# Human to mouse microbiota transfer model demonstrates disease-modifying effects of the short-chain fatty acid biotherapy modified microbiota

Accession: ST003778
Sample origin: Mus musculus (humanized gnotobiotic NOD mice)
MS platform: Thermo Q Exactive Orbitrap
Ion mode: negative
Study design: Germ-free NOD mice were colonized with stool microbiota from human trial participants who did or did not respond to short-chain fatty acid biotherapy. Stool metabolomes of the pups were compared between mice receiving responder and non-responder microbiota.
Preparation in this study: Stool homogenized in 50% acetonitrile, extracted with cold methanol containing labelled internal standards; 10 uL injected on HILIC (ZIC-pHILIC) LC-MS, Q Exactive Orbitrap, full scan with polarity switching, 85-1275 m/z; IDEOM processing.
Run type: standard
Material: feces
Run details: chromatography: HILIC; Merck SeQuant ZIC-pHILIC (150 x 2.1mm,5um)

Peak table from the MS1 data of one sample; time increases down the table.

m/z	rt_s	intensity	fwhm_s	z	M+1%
166.035	792	9.8e4	18	-	-
304.044	792	6.7e4	16	-	-
100.040	793	1.1e5	26	-	-
627.886	793	3.9e4	14	-	-
186.021	794	8.4e4	18	-	-
481.931	794	8.3e4	20	-	-
270.003	794	7.5e4	16	-	-
300.009	794	4.6e4	18	-	-
459.949	794	4.1e4	14	-	-
693.858	794	3.2e4	18	-	-
248.021	794	1.5e5	17	-	-
119.035	794	1.3e5	24	-	-
415.959	794	6.9e4	17	-	-
375.967	795	7.6e4	17	-	-
587.895	795	6.5e4	16	-	-
302.007	795	5.0e4	16	-	-
696.773	795	3.6e4	7	-	-
758.753	796	4.5e4	24	-	-
309.996	797	7.5e4	15	-	-
100.975	797	6.4e4	6	-	-
521.923	797	5.5e4	19	-	-
291.092	797	3.8e4	15	-	-
226.013	797	3.4e4	18	-	-
87.008	798	4.0e4	13	-	-
565.913	799	3.4e4	16	-	-
336.892	800	7.1e4	25	-	-
336.896	802	6.4e4	10	-	-
170.997	804	9.0e4	26	-	-
100.980	804	4.2e4	14	-	-
310.104	805	4.2e4	20	-	-
280.904	805	3.9e4	31	-	-
598.795	806	3.4e4	26	-	-
144.971	807	4.2e4	12	-	-
637.774	807	3.7e4	26	-	-
187.061	808	4.0e4	55	-	-
626.778	808	3.5e4	29	-	-
87.008	809	1.3e5	10	-	-
406.870	809	4.0e4	13	-	-
738.757	809	3.8e4	22	-	-
330.081	810	2.0e5	16	-	-
